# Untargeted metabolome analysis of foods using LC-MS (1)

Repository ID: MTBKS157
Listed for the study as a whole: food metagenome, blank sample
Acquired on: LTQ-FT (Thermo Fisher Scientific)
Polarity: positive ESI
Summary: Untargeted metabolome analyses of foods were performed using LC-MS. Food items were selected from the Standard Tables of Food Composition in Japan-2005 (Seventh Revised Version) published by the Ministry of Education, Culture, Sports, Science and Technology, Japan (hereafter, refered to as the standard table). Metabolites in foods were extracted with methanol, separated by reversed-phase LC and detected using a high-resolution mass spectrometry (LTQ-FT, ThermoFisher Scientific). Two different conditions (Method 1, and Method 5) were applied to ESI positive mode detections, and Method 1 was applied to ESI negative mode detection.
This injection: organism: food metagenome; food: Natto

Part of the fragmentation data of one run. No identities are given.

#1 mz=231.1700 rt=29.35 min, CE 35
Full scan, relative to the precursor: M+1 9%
{69.0060(48) 71.9828(87) 85.9060(932) 86.9484(902) 133.0221(49) 186.1260(789) 204.0631(48) 214.1054(1000) 219.2267(42) 222.8082(93)}

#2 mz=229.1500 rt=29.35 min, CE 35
{116.0049(1000) 131.9158(51) 141.9361(22) 183.0701(902) 205.8980(40) 211.0930(223) 212.0770(29) 220.1479(92)}

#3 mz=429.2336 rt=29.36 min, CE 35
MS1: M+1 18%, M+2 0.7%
{245.1065(1000)}

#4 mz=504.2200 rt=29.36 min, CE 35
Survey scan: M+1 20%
{355.3268(36) 371.1935(24) 372.1231(33) 382.2040(27) 418.8412(1000) 480.2726(108) 485.2933(59) 486.3943(149) 495.0975(111) 495.8164(51)}

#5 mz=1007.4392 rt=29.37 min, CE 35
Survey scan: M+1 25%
{592.4401(64) 624.4863(53) 718.4823(42) 735.3849(208) 745.4075(76) 746.4704(76) 763.4317(1000) 836.5724(103) 860.3530(36) 989.4878(70)}

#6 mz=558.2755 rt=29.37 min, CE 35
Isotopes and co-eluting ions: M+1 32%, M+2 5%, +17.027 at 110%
{226.9948(49) 374.2224(1000) 411.1542(20) 539.4891(33) 540.3974(62) 549.1707(24)}

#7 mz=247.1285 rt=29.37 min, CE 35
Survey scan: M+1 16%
{132.0592(40) 183.0664(61) 187.0211(21) 201.1395(458) 210.8958(255) 212.1429(73) 228.9879(1000) 230.1665(27)}

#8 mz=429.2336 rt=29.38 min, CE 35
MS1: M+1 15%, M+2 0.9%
{245.0765(1000)}

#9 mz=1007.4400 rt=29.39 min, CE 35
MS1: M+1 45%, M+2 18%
{382.2443(52) 592.3969(47) 624.3182(61) 718.4946(43) 735.4299(185) 745.3734(89) 746.4329(81) 763.3698(1000) 836.4808(141) 989.4482(89)}

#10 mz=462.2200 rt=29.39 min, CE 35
{260.1146(78) 313.1081(102) 315.2144(75) 331.0798(1000) 344.3034(99) 426.2890(127) 443.4963(169) 444.2747(633) 452.1835(110) 452.9554(161)}

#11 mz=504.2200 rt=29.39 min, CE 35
{172.0199(32) 372.2102(30) 382.3539(38) 418.7835(1000) 468.2093(21) 480.2811(104) 485.3274(66) 486.3653(89) 495.3199(29) 495.9978(37)}

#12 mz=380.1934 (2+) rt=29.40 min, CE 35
{272.1920(477) 357.2292(444) 362.6635(329) 371.1991(754) 371.8427(340) 394.2541(152) 403.3369(1000) 531.3911(236) 646.4122(998) 647.4984(167)}

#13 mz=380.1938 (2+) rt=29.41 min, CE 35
{272.2440(436) 339.1880(192) 357.2014(393) 362.7484(345) 371.4102(958) 394.2679(117) 403.3285(1000) 531.4153(283) 646.4213(849) 647.4495(160)}

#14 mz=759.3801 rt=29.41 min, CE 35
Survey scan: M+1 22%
{357.2403(21) 513.3761(140) 514.4243(66) 531.3721(1000) 628.3810(40) 646.4293(40) 741.5042(128) 742.4796(193)}

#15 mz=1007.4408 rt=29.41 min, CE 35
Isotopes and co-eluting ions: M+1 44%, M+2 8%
{592.3247(43) 609.4365(35) 624.3837(53) 718.4356(67) 735.4847(226) 745.3533(80) 746.4327(66) 763.3676(1000) 836.4745(104) 989.4386(71)}

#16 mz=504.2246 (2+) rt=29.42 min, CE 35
{172.0124(40) 382.2091(43) 418.8246(1000) 480.3192(72) 486.2605(52) 495.0716(56) 495.9731(55) 511.3277(51) 626.1248(35) 836.4699(412)}

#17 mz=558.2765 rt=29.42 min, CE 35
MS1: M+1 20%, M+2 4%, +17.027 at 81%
{227.0793(40) 331.0893(28) 374.1936(1000) 411.2748(33) 539.4496(32) 540.4548(49)}

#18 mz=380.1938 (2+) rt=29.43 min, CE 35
{272.2990(506) 339.2714(234) 357.1638(395) 362.7170(332) 371.3758(928) 403.2984(1000) 470.1281(139) 531.3553(305) 646.4476(834) 647.3651(129)}

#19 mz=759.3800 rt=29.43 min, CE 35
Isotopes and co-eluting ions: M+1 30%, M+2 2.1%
{357.1743(23) 513.3975(176) 514.4275(64) 531.3773(1000) 628.4118(35) 646.3825(30) 740.6800(22) 741.6430(138) 742.5091(169)}

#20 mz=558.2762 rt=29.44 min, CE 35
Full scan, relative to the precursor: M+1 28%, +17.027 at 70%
{227.0896(44) 331.1212(46) 374.1942(1000) 411.1407(34) 539.4172(21) 540.3801(52) 548.6777(30) 549.5682(24)}

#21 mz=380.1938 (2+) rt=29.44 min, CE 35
{272.1889(539) 339.2060(289) 357.1949(454) 362.9596(396) 371.4332(1000) 372.4588(165) 403.2788(995) 531.4163(263) 646.4067(846) 647.3998(356)}

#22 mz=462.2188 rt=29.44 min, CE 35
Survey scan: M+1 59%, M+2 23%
{260.2005(75) 303.1723(118) 313.1368(111) 315.2222(80) 331.1018(1000) 344.3164(68) 426.1600(168) 443.3862(262) 444.2559(561) 452.5034(219)}

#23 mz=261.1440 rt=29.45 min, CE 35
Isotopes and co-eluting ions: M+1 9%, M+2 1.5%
{243.0690(1000)}

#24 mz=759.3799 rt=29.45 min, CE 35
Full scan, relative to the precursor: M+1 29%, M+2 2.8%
{513.3346(179) 514.4002(67) 531.3461(1000) 628.4119(33) 646.4617(36) 741.6204(125) 742.5268(186)}

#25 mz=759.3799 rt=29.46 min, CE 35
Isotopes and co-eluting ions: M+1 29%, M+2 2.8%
{513.3810(157) 514.3781(178) 515.4659(45) 531.3827(1000) 532.3757(642) 629.4838(29) 646.3755(30) 741.5149(88) 742.4344(239) 743.5273(170)}

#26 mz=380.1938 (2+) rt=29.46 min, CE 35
{272.2363(472) 339.2047(223) 357.1926(392) 362.8911(327) 371.4355(1000) 403.3097(974) 404.2856(163) 531.3382(233) 646.4399(877) 647.4498(271)}

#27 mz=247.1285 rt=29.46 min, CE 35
{131.9762(47) 183.0361(80) 187.1162(26) 201.1490(356) 210.8878(250) 212.0896(76) 229.0135(1000)}

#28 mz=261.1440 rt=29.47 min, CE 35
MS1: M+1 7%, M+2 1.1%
{243.0757(1000)}

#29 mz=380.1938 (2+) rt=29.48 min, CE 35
{272.1958(551) 339.2302(195) 357.1736(453) 362.6132(204) 371.2291(584) 371.9464(335) 403.2772(1000) 531.3849(284) 646.4060(874) 647.3648(255)}

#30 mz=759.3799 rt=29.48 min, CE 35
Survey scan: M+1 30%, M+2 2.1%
{513.3542(143) 514.3402(170) 515.3167(56) 531.3986(1000) 532.3719(720) 628.3984(42) 629.5244(34) 741.5755(96) 742.4958(261) 743.4719(227)}

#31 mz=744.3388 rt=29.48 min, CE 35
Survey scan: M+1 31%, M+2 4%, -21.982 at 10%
{358.2655(933) 442.3688(272) 466.2127(197) 486.3835(229) 500.3635(221) 551.1619(285) 579.3030(1000) 597.2613(383) 598.3066(258) 726.2748(847)}

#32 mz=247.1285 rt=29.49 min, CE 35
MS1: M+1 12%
{132.0564(45) 183.0211(70) 187.0237(26) 201.0992(366) 210.9129(266) 212.0095(69) 229.0238(1000) 230.0896(23)}

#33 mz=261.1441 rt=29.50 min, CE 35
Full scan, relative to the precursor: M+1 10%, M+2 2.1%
{243.0784(1000)}

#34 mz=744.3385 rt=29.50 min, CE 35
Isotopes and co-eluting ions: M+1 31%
{358.2291(1000) 369.1703(119) 387.1987(95) 466.0776(151) 486.2921(122) 551.2023(232) 579.1780(761) 597.3054(319) 725.7059(112) 726.3690(376)}

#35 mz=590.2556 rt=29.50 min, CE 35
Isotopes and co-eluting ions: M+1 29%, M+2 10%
{258.1335(436) 276.1500(398) 315.0981(416) 442.1378(200) 444.1601(1000) 555.2332(151) 556.3517(202) 571.3620(205) 572.4223(653) 573.3434(681)}

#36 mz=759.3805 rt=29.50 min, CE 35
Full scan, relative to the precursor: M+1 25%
{513.3773(152) 514.3875(139) 515.4885(28) 531.3825(1000) 532.4266(448) 628.4886(40) 646.4387(38) 741.4802(109) 742.4451(270) 743.5198(136)}

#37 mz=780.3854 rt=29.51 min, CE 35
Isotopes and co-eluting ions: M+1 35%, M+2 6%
{419.3073(82) 437.2655(1000) 536.3986(61) 553.2938(159) 554.4332(74) 646.4223(60) 675.3875(95) 744.4658(85) 761.8479(54) 762.4703(274)}

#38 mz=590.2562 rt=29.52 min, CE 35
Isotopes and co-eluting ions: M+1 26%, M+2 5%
{258.1499(438) 276.1757(437) 298.1594(182) 315.2115(416) 442.0736(181) 444.1906(1000) 555.2806(216) 556.2929(209) 572.3765(560) 573.3398(821)}

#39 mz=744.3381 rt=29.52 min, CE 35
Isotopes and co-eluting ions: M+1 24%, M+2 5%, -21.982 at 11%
{358.2985(1000) 369.1285(153) 466.3688(138) 486.3199(206) 500.3617(117) 551.2319(239) 579.2698(956) 597.2402(548) 725.8347(185) 726.4671(457)}

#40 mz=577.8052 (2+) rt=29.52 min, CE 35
{213.1195(58) 341.3079(49) 471.9127(144) 559.3785(92) 814.4637(1000) 815.5383(232) 880.5143(45) 942.5297(592) 943.5129(115) 1008.5466(75)}

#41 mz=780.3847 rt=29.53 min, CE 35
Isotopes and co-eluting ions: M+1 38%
{243.1583(56) 419.2342(65) 437.2856(1000) 536.2646(74) 553.2994(211) 554.3378(57) 675.3489(106) 744.3305(83) 761.7543(80) 762.4483(319)}

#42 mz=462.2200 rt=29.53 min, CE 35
{159.0130(54) 260.1396(113) 303.1659(73) 313.1697(131) 315.2214(95) 331.1128(1000) 426.2584(120) 440.2513(48) 443.4061(139) 444.2498(688)}

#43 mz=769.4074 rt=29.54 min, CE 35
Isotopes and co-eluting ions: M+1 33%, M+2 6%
{557.3939(936) 558.3222(1000) 665.5585(24) 752.4066(25)}

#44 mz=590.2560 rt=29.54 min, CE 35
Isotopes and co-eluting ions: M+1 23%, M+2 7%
{258.1527(541) 276.1444(468) 315.1953(635) 442.1998(191) 444.2728(1000) 555.2910(188) 556.2927(300) 571.4518(234) 572.4208(489) 573.3000(982)}

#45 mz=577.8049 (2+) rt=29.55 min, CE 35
{471.9584(121) 559.3666(79) 569.0076(68) 751.4435(71) 796.4644(57) 814.4302(1000) 815.4670(262) 942.4997(552) 943.5574(162) 1008.5540(77)}

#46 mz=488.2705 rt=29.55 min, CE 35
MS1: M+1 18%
{146.9485(225) 229.0617(158) 260.1418(1000) 318.1169(75) 324.0221(125) 342.1886(421) 452.3420(87) 469.7801(167) 470.3959(542) 479.0760(101)}

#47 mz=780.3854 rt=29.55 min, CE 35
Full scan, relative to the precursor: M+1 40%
{419.3599(74) 437.2709(1000) 536.3036(52) 553.3808(169) 647.3651(34) 675.4238(92) 718.4628(44) 744.4429(109) 762.4409(369) 763.4108(51)}

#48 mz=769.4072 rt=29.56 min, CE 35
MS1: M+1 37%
{557.3800(845) 558.3182(1000) 665.4089(23)}

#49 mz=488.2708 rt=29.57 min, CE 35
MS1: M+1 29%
{147.0486(258) 229.1133(180) 242.0511(57) 260.1328(1000) 318.1154(55) 324.0567(103) 342.2218(423) 470.2793(439) 471.2598(77) 478.8830(92)}

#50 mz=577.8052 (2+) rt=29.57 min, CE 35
{213.0815(47) 341.2213(39) 471.8828(146) 559.2429(66) 560.3926(45) 814.4542(1000) 815.5252(204) 942.5759(476) 943.6043(109) 1008.5782(108)}

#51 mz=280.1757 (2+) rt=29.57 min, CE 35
{143.0315(137) 170.9804(309) 262.0650(90) 263.1197(158) 271.1953(23) 371.3229(68) 389.2413(1000)}

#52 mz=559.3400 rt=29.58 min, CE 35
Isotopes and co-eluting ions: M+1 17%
{240.2271(189) 258.0568(52) 260.2508(55) 300.1713(47) 371.3366(83) 374.2180(1000) 375.1436(265) 389.3290(90) 523.3953(51) 541.4382(100)}

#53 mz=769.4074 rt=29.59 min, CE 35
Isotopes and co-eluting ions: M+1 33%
{557.3158(1000) 558.3541(646)}

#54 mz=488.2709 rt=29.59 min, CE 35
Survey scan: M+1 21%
{146.9784(281) 228.9787(177) 243.2568(49) 260.1170(1000) 318.1328(55) 323.9927(105) 342.1543(448) 470.2012(523) 471.2394(48) 478.8648(51)}

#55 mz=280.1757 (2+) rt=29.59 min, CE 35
{142.9568(124) 171.0285(297) 262.0783(85) 263.1248(123) 371.3629(63) 389.2298(1000) 488.3913(32)}

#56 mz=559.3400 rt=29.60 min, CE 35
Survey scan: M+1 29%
{240.1725(117) 258.0512(53) 260.2296(43) 300.1425(33) 371.4079(55) 374.1884(1000) 375.2012(188) 389.3913(72) 428.2312(66) 541.3862(148)}

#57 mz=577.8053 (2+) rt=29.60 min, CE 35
{213.0571(54) 471.8060(101) 472.4512(57) 569.1020(72) 751.5314(53) 814.4796(1000) 815.4354(348) 942.4522(510) 943.4993(214) 1008.6081(91)}

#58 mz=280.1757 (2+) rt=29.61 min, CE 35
{142.9972(144) 170.9908(309) 262.2181(71) 263.0865(91) 271.0073(25) 371.3765(74) 389.2490(1000) 488.3814(32)}

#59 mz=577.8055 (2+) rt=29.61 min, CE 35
{471.9249(139) 528.5306(47) 568.7380(48) 751.5721(57) 814.4642(1000) 815.4540(308) 880.5325(55) 942.5109(461) 943.4780(178) 1008.5593(74)}

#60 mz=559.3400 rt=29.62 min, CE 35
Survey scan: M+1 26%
{240.1387(162) 258.0742(66) 260.3089(40) 371.3524(99) 374.2149(1000) 375.3019(317) 389.2596(90) 428.2626(78) 540.3401(50) 541.3707(154)}

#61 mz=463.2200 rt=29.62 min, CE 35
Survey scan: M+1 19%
{245.1250(1000) 247.0072(65) 316.2068(49) 331.0771(213) 332.0880(258) 444.3228(122) 445.2446(358) 446.2737(45) 453.9780(57) 454.8048(83)}

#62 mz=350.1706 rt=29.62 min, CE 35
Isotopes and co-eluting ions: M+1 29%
{136.0009(39) 141.0923(193) 165.0045(91) 169.0172(947) 181.9843(350) 217.1291(79) 245.1326(255) 279.1654(1000) 332.2874(288) 340.9108(109)}

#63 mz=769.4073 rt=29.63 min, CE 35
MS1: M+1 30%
{557.3755(1000)}

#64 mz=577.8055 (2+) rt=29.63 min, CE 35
{213.0081(43) 472.0076(125) 751.3739(39) 814.4854(1000) 815.4379(295) 880.6335(65) 942.5306(466) 943.5136(177) 1008.5330(69) 1009.5974(36)}

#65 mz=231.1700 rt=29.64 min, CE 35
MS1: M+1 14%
{72.0016(222) 86.0178(1000) 118.0242(84) 132.0537(267) 185.0286(754) 202.7712(51) 213.1163(638)}

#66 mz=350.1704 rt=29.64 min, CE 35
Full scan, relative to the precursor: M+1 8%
{136.0305(35) 140.9979(213) 165.0241(115) 168.9497(918) 182.0691(380) 217.1982(56) 245.0792(347) 279.2107(1000) 332.1354(299) 341.2417(68)}

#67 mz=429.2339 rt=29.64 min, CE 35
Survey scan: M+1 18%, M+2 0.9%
{245.1099(1000) 246.1502(268) 401.9300(53) 412.2134(52) 418.1860(61) 420.4055(34)}

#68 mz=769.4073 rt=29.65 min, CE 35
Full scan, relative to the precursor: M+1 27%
{557.3448(1000) 664.3510(22)}

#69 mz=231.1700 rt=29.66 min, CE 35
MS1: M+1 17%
{69.0064(21) 71.9873(250) 86.0016(1000) 117.9958(49) 132.0081(338) 185.0398(909) 202.9102(37) 213.0895(919) 219.1848(23) 221.7841(43)}

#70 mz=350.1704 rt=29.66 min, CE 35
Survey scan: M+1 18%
{136.0623(53) 140.9360(182) 165.0225(124) 168.9458(941) 182.0336(448) 217.1567(76) 245.0241(359) 279.1302(1000) 332.2625(328) 340.9368(83)}

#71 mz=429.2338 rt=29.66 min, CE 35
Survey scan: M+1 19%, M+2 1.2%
{204.0711(25) 245.0579(1000) 246.1586(201) 355.1598(22) 401.8180(78) 411.4128(21) 412.3293(45) 417.9511(104) 421.3835(26)}

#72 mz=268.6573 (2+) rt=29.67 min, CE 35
{119.9927(227) 129.0448(92) 148.0159(92) 233.1725(248) 245.8338(101) 259.8025(429) 261.0393(353) 276.1647(451) 389.2414(1000) 407.3329(90)}

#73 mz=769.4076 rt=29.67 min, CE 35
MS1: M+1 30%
{557.3484(1000) 664.4910(28)}

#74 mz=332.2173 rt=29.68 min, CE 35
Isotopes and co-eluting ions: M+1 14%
{201.0345(72) 213.0751(836) 214.9396(116) 227.0534(130) 229.0106(84) 245.2186(70) 314.2823(1000) 320.2837(101) 322.7087(282) 323.3174(168)}

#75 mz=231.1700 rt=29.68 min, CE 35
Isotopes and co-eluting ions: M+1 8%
{68.8906(23) 71.9746(297) 86.0109(1000) 117.9003(43) 132.0612(346) 185.0933(809) 212.9808(644) 219.1833(21)}

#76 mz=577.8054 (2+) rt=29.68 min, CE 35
{213.0789(69) 471.9720(152) 569.1614(63) 814.4755(1000) 815.4625(381) 816.4854(83) 942.5021(527) 943.5092(235) 944.5146(63) 1008.5900(87)}

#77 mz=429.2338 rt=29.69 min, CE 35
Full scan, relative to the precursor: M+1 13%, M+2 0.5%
{245.1175(1000) 246.1279(121) 344.3649(30) 401.8564(79) 412.3425(30) 418.0636(59) 421.2730(27)}

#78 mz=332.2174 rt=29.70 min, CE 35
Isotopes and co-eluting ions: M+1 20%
{185.0850(111) 201.0142(272) 213.0676(850) 227.0079(236) 251.8991(77) 290.2081(81) 312.0083(132) 314.1818(1000) 320.0658(78) 326.3595(119)}

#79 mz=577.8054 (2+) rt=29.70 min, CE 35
{213.0978(50) 471.9822(132) 814.4487(1000) 815.4509(373) 816.5428(81) 942.5522(544) 943.5108(206) 944.5178(79) 1008.5225(83) 1009.5378(52)}

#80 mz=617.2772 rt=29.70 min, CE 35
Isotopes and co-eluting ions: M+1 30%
{215.0351(162) 244.9014(83) 341.2637(148) 375.1685(75) 385.2095(167) 403.1318(1000) 500.2922(147) 524.4210(87) 598.5899(96) 599.4053(382)}

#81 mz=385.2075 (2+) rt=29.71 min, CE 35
{185.1587(70) 213.1174(310) 355.7153(62) 367.5454(112) 376.2208(404) 376.9615(101) 535.3041(163) 539.3818(157) 557.3198(1000) 664.3925(284)}

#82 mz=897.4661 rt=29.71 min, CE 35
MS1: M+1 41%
{685.3513(1000) 751.4465(22)}

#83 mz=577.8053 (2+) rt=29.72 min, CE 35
{213.0205(68) 472.0111(145) 569.2038(77) 814.4190(1000) 815.4650(432) 816.3931(102) 942.5029(547) 943.5374(203) 944.5598(74) 1008.4932(74)}

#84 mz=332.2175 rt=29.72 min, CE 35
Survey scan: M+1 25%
{201.0462(336) 212.9963(479) 214.9456(132) 227.0772(82) 234.8832(73) 308.8494(116) 314.1313(1000) 314.7411(206) 323.0711(215) 324.2679(155)}

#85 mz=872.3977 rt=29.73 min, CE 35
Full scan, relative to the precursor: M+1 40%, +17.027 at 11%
{358.2300(318) 497.3120(266) 498.2793(129) 515.3190(373) 595.4436(122) 597.4241(214) 708.3051(318) 725.3519(391) 854.4456(1000) 855.4650(191)}

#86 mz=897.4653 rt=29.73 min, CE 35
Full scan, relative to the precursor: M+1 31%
{685.4794(1000) 751.4373(24) 879.4385(20)}

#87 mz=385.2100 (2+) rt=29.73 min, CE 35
{185.1175(69) 213.0765(369) 332.6166(92) 367.3997(54) 376.2156(354) 376.8770(72) 535.3201(124) 539.3542(141) 557.4396(1000) 664.4827(277)}

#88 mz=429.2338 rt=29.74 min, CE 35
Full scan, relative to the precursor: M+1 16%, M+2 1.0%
{245.1136(1000)}

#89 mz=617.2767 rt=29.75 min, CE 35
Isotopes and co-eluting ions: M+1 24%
{215.0710(204) 274.1418(95) 341.2737(203) 375.1992(101) 385.2381(168) 403.1470(1000) 500.4042(113) 598.6025(169) 599.3841(380) 607.6318(93)}

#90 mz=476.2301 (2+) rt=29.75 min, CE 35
{220.0559(126) 329.1583(82) 383.2142(190) 418.9084(154) 458.4232(331) 467.1533(1000) 467.8879(280) 569.3300(446) 732.4126(592) 819.4412(326)}

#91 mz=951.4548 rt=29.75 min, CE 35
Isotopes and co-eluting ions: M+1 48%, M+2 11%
{359.1884(45) 706.3563(97) 707.4128(41) 739.3820(30) 819.3997(24) 837.5486(49) 916.4745(26) 932.5300(47) 933.6514(134) 934.5584(1000)}

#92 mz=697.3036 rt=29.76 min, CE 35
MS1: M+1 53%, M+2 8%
{447.2714(260) 449.1538(240) 465.1718(584) 532.2281(277) 550.3132(405) 560.2352(301) 578.3451(864) 584.2121(235) 661.3716(271) 679.3793(1000)}

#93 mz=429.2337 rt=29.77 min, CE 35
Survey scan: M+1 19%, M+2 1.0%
{245.1092(1000)}

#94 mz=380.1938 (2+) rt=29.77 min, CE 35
{229.1198(288) 257.2792(116) 266.2258(150) 272.2236(194) 362.7985(121) 371.1615(510) 371.8698(157) 403.3606(298) 531.3797(1000) 646.4013(219)}

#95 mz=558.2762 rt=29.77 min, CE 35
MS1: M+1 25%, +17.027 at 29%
{227.1448(33) 374.2250(1000) 411.2122(30) 540.4361(26) 548.6686(20)}

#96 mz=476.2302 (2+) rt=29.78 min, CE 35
{220.0921(188) 383.2426(272) 418.7924(129) 457.1917(101) 458.4475(424) 467.2297(1000) 467.8976(222) 569.4029(597) 732.4542(929) 819.5171(473)}

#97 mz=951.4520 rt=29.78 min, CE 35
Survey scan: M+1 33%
{359.2826(46) 706.3254(47) 707.4760(22) 819.5165(25) 837.5046(36) 932.5119(26) 934.4124(1000)}

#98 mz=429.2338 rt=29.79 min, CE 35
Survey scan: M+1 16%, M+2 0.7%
{245.1063(1000)}

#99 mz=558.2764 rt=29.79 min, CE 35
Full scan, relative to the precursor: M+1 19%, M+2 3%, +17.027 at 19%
{227.1348(35) 374.1876(1000) 411.2348(24) 540.3083(42)}

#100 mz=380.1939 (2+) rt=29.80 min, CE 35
{229.0199(328) 266.1492(141) 272.2334(251) 357.2411(147) 362.7452(150) 371.3074(659) 403.4113(293) 531.3762(1000) 532.3863(102) 646.4099(234)}
